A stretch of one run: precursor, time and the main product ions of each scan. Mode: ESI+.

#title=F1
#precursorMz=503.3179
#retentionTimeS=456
      M/Z       int
===================
 177.1103         5
 199.0912         3
 216.1365         4
 216.9243         4
 254.1483         3
 276.1557         3
 283.2610         6
 327.2318         4
 395.2148         4
 397.2433         3
 397.4377         3
 435.1758         3
 479.3594         4
 487.9515         4
 492.3137         3
 495.9770         4
 500.4060         5
 500.7998         4
 501.2996        13
 501.3727        25
 501.8058        11
 503.3176       100

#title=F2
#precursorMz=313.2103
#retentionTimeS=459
      M/Z       int
===================
 125.1382        10
 137.0860        11
 149.0605         8
 157.1342         9
 171.1433        11
 176.8665        10
 186.1543         9
 196.1783         7
 200.0864         7
 209.1248         8
 249.2256        14
 252.2330         8
 253.2414        10
 267.2326        20
 268.2365         9
 271.2722        11
 285.2316         9
 293.2468         9
 295.3056         9
 311.1568         9
 311.2165         8
 313.2101       100

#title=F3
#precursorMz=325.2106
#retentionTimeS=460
      M/Z       int
===================
  93.0649         3
 100.0537         4
 109.1007         4
 116.0625         4
 131.0941         5
 139.1137         3
 147.1147         6
 207.2580         3
 209.9457         3
 215.9079         3
 237.2232         3
 239.2106         4
 250.2161         3
 261.2262         4
 277.2179         3
 279.2276        14
 280.2325         7
 281.2503         3
 282.2810         3
 323.2620         3
 323.2690         4
 325.2122       100

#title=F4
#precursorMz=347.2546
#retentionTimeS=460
      M/Z       int
===================
 141.0619         2
 169.1856         2
 173.1906         2
 185.9423         2
 206.7941         2
 216.7745         2
 231.9253         2
 246.0058         2
 263.3002         2
 272.8971         2
 282.9837         2
 285.8805         2
 303.2277         2
 309.1831         2
 309.8309         2
 328.2328         2
 340.1225         2
 342.3505         2
 343.7734         2
 345.2383        11
 345.2941         3
 347.2549       100

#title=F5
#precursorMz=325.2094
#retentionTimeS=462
      M/Z       int
===================
  91.0561         8
 105.0724         7
 109.1071         7
 111.1162        11
 123.1182         7
 143.0595         6
 169.9789         6
 181.1217         7
 183.8506         9
 234.2533         9
 243.2171        10
 278.2233         8
 279.2342        25
 279.3465         2
 280.1754         2
 281.2425         7
 285.2217         4
 285.2755         7
 307.1885         8
 322.8076         5
 323.2467        11
 325.2129       100

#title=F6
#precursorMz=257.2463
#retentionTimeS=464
      M/Z       int
===================
  86.8738        14
  95.0862        40
 101.0617        51
 109.1006        46
 113.0653        63
 181.1485        29
 181.1940        45
 185.1456        48
 195.1734        28
 201.1860        33
 205.1918        43
 221.2222        44
 237.2197        60
 238.2208        38
 257.2495       100

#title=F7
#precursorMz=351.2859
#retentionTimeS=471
      M/Z       int
===================
  86.9519         5
 124.0388         5
 143.8153         6
 189.1619         5
 216.0285         4
 216.9069         5
 217.1591         5
 249.8643         5
 254.7708         4
 271.2498         5
 275.2813         4
 295.2446         4
 302.7712         6
 307.8101         5
 326.0235         4
 329.1936         6
 331.3080         9
 335.1243         4
 338.8949         4
 349.2124         6
 349.2670        13
 351.2905       100

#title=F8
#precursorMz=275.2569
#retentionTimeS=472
      M/Z       int
===================
 117.0878       100
 135.1127        83
 145.1238        44
 203.1814        81
 257.2403        54
 258.0246        20
 258.2492        85
 259.2409        61
 259.8438        63
 261.1801        78
 273.1148        72
 273.1740        54
 275.2570        70

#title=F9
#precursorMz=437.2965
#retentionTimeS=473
      M/Z       int
===================
 135.0478         6
 282.9876         4
 297.0356         4
 299.1869         7
 301.2145        13
 302.2067         4
 302.2344         5
 313.1791         6
 324.2683         4
 325.2152         7
 369.1930         6
 372.2074         3
 373.2103         4
 391.3350         4
 395.1120         3
 406.2669         5
 417.0770         4
 427.3129         7
 435.2280         4
 435.2986         3
 435.3774         3
 437.2975       100

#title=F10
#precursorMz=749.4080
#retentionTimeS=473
      M/Z       int
===================
 228.2036        14
 265.1058        12
 367.2935        16
 412.8645        14
 413.3136        15
 543.2862        12
 661.1346        13
 669.5010        13
 679.6135        22
 685.4527        13
 688.8282        16
 713.4457        15
 713.7148        13
 718.1562        13
 724.3995        14
 746.7834        16
 747.0860        13
 747.1270        13
 747.4317        15
 747.4969        20
 747.7365        20
 749.4165       100

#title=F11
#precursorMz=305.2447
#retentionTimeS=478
      M/Z       int
===================
 196.1782         3
 235.1250         7
 236.1302        10
 257.1871         9
 265.2545        12
 303.1169         8
 303.1516        12
 305.2420       100

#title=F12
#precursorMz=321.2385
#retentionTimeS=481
      M/Z       int
===================
 101.9782         7
 153.1315         8
 163.1467         8
 167.1392         7
 199.2007         5
 211.0896        11
 227.1944        10
 247.2377         8
 262.1167         1
 265.2515         6
 303.1900         7
 305.8818        11
 318.1472         4
 318.3603         8
 319.2167         6
 321.2401       100

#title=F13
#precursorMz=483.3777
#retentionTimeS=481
      M/Z       int
===================
  97.0860         8
 201.1888         8
 207.0864        12
 218.1337        12
 221.1216         9
 250.2133         8
 321.2468         8
 323.2333        10
 373.2256         8
 405.2605         8
 419.7231         8
 434.2568        10
 436.3787         8
 442.3318         8
 445.1283        10
 478.1879         7
 480.3459         8
 481.2001         7
 481.2306         9
 481.2698        11
 481.3637        79
 483.3784       100

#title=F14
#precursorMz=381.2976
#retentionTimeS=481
      M/Z       int
===================
 127.1210         5
 157.8068         4
 195.0650         6
 205.1520         5
 217.0621         4
 244.9242         4
 267.1773         5
 273.9144         6
 313.2037         5
 315.2328        10
 316.2209         4
 319.2238         4
 321.2290         2
 327.3218         2
 329.2330         5
 338.3305         4
 339.1841         3
 356.1722         4
 379.0580         3
 381.2961       100

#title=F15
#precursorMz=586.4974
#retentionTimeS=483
      M/Z       int
===================
 137.0951        13
 252.2636        10
 255.1325        10
 288.2411        12
 312.2495        10
 313.2139        11
 313.2491        10
 315.2289       100
 316.2341        44
 317.2271        12
 344.2831         9
 349.8076         9
 383.2151        10
 387.2896         9
 505.4803        10
 552.4523        11
 562.0319         9
 568.4893        22
 583.5326        25
 583.8788        11
 584.5424        15
 584.5859        14

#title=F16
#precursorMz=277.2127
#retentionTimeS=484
      M/Z       int
===================
 149.1263        45
 277.2126       100

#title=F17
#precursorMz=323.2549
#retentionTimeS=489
      M/Z       int
===================
 184.8885         8
 243.8819        17
 281.8875        20
 289.1445        11
 303.9912        12
 307.2689         6
 321.2337        11
 321.2719        11
 321.6573         7
 323.2590       100

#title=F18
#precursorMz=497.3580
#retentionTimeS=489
      M/Z       int
===================
 226.9508        62
 227.9533        22
 249.1159        21
 294.9435        21
 300.2102        23
 323.2477        21
 345.0559        21
 354.2631        19
 373.7142        30
 381.2884        34
 399.2904        23
 411.3212        22
 439.3168        30
 440.3293        38
 493.3389        22
 493.8138        39
 494.3003        61
 494.3562        23
 494.8150        24
 495.3423        49
 495.8309        25
 497.3588       100

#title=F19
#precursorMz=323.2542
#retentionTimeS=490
      M/Z       int
===================
 212.1028        22
 243.0867        32
 262.2261        25
 265.2548        29
 285.2452        10
 321.1595        34
 321.2446        23
 323.2576       100

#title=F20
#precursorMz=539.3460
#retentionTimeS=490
      M/Z       int
===================
 183.1361        16
 215.1544        25
 267.9716        15
 270.9774        16
 284.2678        14
 312.2251        14
 320.1560        22
 340.0715        19
 385.2324        17
 407.1256        22
 426.1039        22
 463.4531        19
 471.2926        23
 498.4798        25
 528.3581        19
 531.3359        16
 532.3687        14
 536.3253        26
 536.4498        14
 537.6859        24
 537.8352        45
 539.3438       100

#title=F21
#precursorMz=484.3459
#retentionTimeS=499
      M/Z       int
===================
 117.0920        31
 173.1516        29
 185.1375       100
 214.1562        77
 231.2042        43
 232.1926        44
 333.1667        31
 347.2852        39
 365.2670        42
 371.2441        38
 385.2639        51
 394.0999        29
 427.3088        31
 450.9209        34
 451.2971        32
 467.8168        46
 481.2545        45
 481.3695        89
 481.5713        28
 481.7590        38
 482.2529        32
 482.3773        29

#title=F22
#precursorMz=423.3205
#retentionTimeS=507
      M/Z       int
===================
 144.0897        17
 154.9098        12
 158.9664        28
 163.1441        30
 172.9132        29
 195.1260        20
 281.2757        17
 313.1366        13
 341.1992        15
 341.2286         9
 353.9182        27
 361.2042        10
 379.9496        21
 393.4084        18
 423.3225       100

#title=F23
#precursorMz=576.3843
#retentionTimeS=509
      M/Z       int
===================
 184.8909         8
 238.8969         9
 314.2292         6
 320.2841         7
 355.2560         8
 399.2764         8
 407.1254         8
 410.1791         6
 437.2977         9
 447.9162         7
 529.3235        11
 537.3315         6
 557.6008         7
 564.8477         9
 565.8841         7
 573.3693        11
 573.8605         8
 573.8997        15
 574.3794        10
 574.4193        10
 574.6912         8
 576.3831       100

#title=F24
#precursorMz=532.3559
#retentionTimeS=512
      M/Z       int
===================
  90.9744         8
 226.9363         6
 259.1604         7
 261.8781         4
 279.2266         5
 325.7965         4
 333.1772         5
 372.2646         6
 380.2755         8
 393.3293         5
 395.2316         9
 430.8993         4
 465.2343         6
 507.2944         7
 512.2014         8
 521.3770         7
 521.8588         7
 527.5804         4
 529.3911         7
 529.4977         5
 530.3660         7
 532.3582       100

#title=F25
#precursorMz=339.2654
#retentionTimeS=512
      M/Z       int
===================
  98.1162        43
 133.0314        36
 151.1551        37
 154.9544        39
 225.2484         4
 237.2326        28
 245.2293        27
 249.7757        26
 272.6968        26
 303.3111        38
 307.7537        31
 321.2965        28
 322.3212        34
 337.1013        31
 339.2629       100

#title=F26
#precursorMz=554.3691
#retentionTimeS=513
      M/Z       int
===================
 114.1302        17
 135.0592        21
 284.9191        26
 304.2269        19
 327.2387        15
 352.8892        17
 385.3651        20
 457.1333        19
 466.4742        26
 483.2975        18
 502.1791        24
 511.2829        21
 518.3547        35
 523.4332        22
 524.3632       100
 524.8623        21
 550.8491        56
 551.3375        25
 551.3986        23
 551.6235        42
 551.8445        21
 552.3527        22

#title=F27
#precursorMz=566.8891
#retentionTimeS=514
      M/Z       int
===================
 158.9681        40
 165.0921        40
 186.9943        26
 226.9528        48
 227.9419        26
 294.9366        20
 296.2915        26
 358.2033        28
 362.9252       100
 362.9767        17
 397.4017        26
 430.8251        21
 430.9152        85
 430.9532        30
 431.9040        27
 474.3003        20
 498.9001        26
 524.3672        32
 563.2881        43
 564.4271        17
 564.5547        22
 565.3353        33

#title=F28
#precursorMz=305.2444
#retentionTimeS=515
      M/Z       int
===================
 224.0880        42
 240.9069        42
 303.1864        24
 305.2485       100

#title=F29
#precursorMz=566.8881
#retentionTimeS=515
      M/Z       int
===================
  90.9782        49
 158.9582        25
 169.0537        18
 226.9521        79
 278.2862        26
 294.9386        37
 296.9976        19
 352.3734        23
 359.0399        27
 359.2323        19
 362.9240       100
 363.9214        21
 364.9358        21
 430.9156        80
 431.9328        32
 498.8974        54
 499.8982        18
 524.3260        21
 527.2834        50
 532.8646        24
 545.6483        19
 564.3796        21

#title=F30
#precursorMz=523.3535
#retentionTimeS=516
      M/Z       int
===================
 109.0946        23
 184.8964        34
 185.8828        23
 196.1337        21
 256.2593        24
 323.1972        19
 355.2486        18
 390.9331        14
 456.8440        19
 474.3262        21
 488.2994        21
 488.3289        55
 488.8264        32
 511.4990        32
 520.3278        12
 521.3088        28
 521.4270        19
 523.3495       100

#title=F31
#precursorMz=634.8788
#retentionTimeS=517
      M/Z       int
===================
 158.9629        36
 198.9538        36
 205.2234        31
 226.9549        57
 228.9650        29
 251.2599        27
 285.9384        23
 301.2078        22
 302.8369        27
 305.2401        20
 353.3423        28
 362.9254        91
 364.9402        26
 430.9143       100
 446.8730        24
 464.2038        26
 498.9001        24
 566.8820        35
 569.0760        22
 611.2945        31
 614.0336        30
 631.7315        27

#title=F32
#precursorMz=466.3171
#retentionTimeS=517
      M/Z       int
===================
 132.0921        24
 158.9616        24
 305.2628        21
 329.2477        17
 337.2517        26
 339.0561        26
 413.2733        17
 449.4094        20
 459.9810        10
 463.3680        16
 464.3024        20
 464.3669        22
 464.4568        22
 466.3158       100

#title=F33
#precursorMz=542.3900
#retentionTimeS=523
      M/Z       int
===================
 115.1104        34
 116.1076        19
 173.1510        49
 185.1355        39
 214.1577       100
 231.1963        48
 233.1821        19
 243.1742        22
 255.1517        17
 271.2755        17
 272.1942        28
 294.9432        17
 301.2154        34
 347.2893        16
 387.2624        20
 407.1295        17
 477.3115        17
 497.3826        17
 501.3365        18
 519.9601        22
 539.4871        17
 542.3941        19

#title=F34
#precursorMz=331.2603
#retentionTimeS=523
      M/Z       int
===================
 214.8654         3
 263.1131        14
 280.7685        15
 289.1644        40
 293.2332        14
 315.2320        18
 331.2574       100

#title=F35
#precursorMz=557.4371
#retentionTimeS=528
      M/Z       int
===================
 174.9186         3
 232.7904         3
 301.1799         4
 334.4066         2
 376.2153         2
 406.2388         2
 443.7814         2
 489.1348         3
 514.1992         2
 525.3387         2
 534.3270         3
 541.0558         3
 543.1318         3
 544.9609         4
 553.8844        10
 554.1805         3
 554.3840        14
 554.8854         3
 555.3877         6
 555.5242         5
 555.8685         3
 557.4378       100

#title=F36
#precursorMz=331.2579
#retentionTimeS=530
      M/Z       int
===================
  85.0377        19
 144.9869        46
 164.1930        39
 261.1602        26
 272.8905        27
 288.0586        30
 312.2213        31
 315.1718        30
 329.1928        26
 329.2199        32
 329.2578        31
 331.2561       100

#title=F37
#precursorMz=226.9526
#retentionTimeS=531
      M/Z       int
===================
 102.0141        29
 115.9659        55
 158.9634       100
 159.9664        46
 209.1158        56
 225.1077        49

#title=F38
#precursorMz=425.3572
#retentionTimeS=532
      M/Z       int
===================
 198.7682         3
 203.9108        13
 212.2477        10
 278.0239        12
 287.1980        10
 351.3243        11
 355.8940         6
 389.4470        11
 407.3583         8
 414.2888         8
 422.3355         8
 422.4796         6
 423.2326         7
 425.3617       100

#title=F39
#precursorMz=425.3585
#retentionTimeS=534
      M/Z       int
===================
 192.0579         7
 218.2484        11
 221.0684         6
 227.2005         9
 316.2686         8
 343.9882         6
 355.8607         5
 365.2214        10
 369.1840         8
 369.2223        11
 422.3246         8
 422.3819         3
 423.2946         6
 423.3396         8
 425.3594       100

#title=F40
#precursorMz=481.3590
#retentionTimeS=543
      M/Z       int
===================
 107.0195        33
 163.0755        37
 217.1148        31
 226.9544        24
 228.1734        29
 339.2830        36
 350.2249        20
 365.2861       100
 365.8186         8
 366.2886        18
 367.2666        30
 394.1985        18
 423.3195        54
 441.3013        47
 479.2939        19
 479.3287        22
 479.3941        22

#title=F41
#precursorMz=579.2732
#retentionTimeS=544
      M/Z       int
===================
 107.0793        12
 132.9261        13
 142.9343        23
 158.9649        12
 164.9189       100
 166.9181        25
 182.9344        10
 199.0970        10
 210.9287        38
 278.8979         9
 303.2111        10
 342.3109        14
 362.9296        11
 415.2745        10
 441.2958        11
 511.2881        17
 543.3364        11
 577.2429         9
 577.4199         9
 577.4740        18
 577.5681        10
 579.2661        36

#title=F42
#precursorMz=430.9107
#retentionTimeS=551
      M/Z       int
===================
 109.9423        10
 136.0348         5
 137.1443         3
 158.9588        10
 158.9840         9
 226.9504       100
 227.0263         7
 227.9648         7
 228.9647         7
 258.2225         7
 294.9320        12
 298.0172         6
 307.9458         4
 311.2762         6
 333.2754         5
 354.6749         5
 362.9301        10
 428.2140         6
 428.3170         7
 428.3952         7
 429.2814         7
 429.3556         6

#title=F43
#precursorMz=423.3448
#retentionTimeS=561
      M/Z       int
===================
 106.9161        28
 132.9896        25
 158.9633        14
 184.8903        31
 206.8707        20
 218.0769        24
 226.9504        46
 299.9536        27
 358.9292        13
 382.7737        23
 385.2386        16
 405.3348        14
 418.7472        26
 419.7742         8
 421.2149        21
 421.2577        26
 421.3415        27
 421.3824        14
 423.3420       100

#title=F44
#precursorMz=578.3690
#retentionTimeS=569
      M/Z       int
===================
 103.9513        14
 164.9183        18
 178.9905        18
 210.9219        17
 226.9511        17
 259.2022        15
 307.1571        16
 314.2542        15
 342.2885        15
 485.2119        18
 532.0475        20
 559.1063         9
 562.5388        12
 575.3790        10
 575.4268         9
 575.4988        16
 576.3391        13
 576.3969        14
 576.4536        20
 576.5126        23
 576.5732        11
 578.3668       100

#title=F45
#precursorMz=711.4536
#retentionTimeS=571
      M/Z       int
===================
 177.0600        18
 287.1546        20
 295.3094        23
 437.1735        19
 437.8645        19
 442.2945        19
 447.8916        23
 472.3566        20
 508.1337        17
 572.5899        23
 648.4587        23
 686.1252        25
 691.8300        19
 692.0865        21
 699.4468        20
 707.1530        20
 707.4758        23
 707.5860        19
 707.6347        17
 709.2239        27
 709.6083        30
 711.4537       100

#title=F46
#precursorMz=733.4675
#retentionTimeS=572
      M/Z       int
===================
 135.0525        48
 158.9628        43
 187.1089        39
 226.9509        97
 227.9512        41
 235.1286        51
 257.0313        45
 362.9293        42
 430.9236        51
 498.9139        50
 669.4584        70
 669.9607        57
 688.1393        57
 702.4401        62
 702.8754        43
 710.1149        51
 729.5541        70
 730.4958        48
 731.0361        47
 731.1545        46
 731.5635        42
 733.4736       100

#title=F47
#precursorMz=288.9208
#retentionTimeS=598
      M/Z       int
===================
 193.0191        16
 219.0815        24
 220.9332       100
 221.9483        24
 248.9025        22
 266.1635         3
 287.0771        25
 287.2015        26
 288.9247        22

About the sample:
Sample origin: Homo sapiens
Acquired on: maXis
Preparation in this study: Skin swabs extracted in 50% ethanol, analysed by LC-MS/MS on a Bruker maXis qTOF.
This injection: material: facial skin swab; time: day 10
Title: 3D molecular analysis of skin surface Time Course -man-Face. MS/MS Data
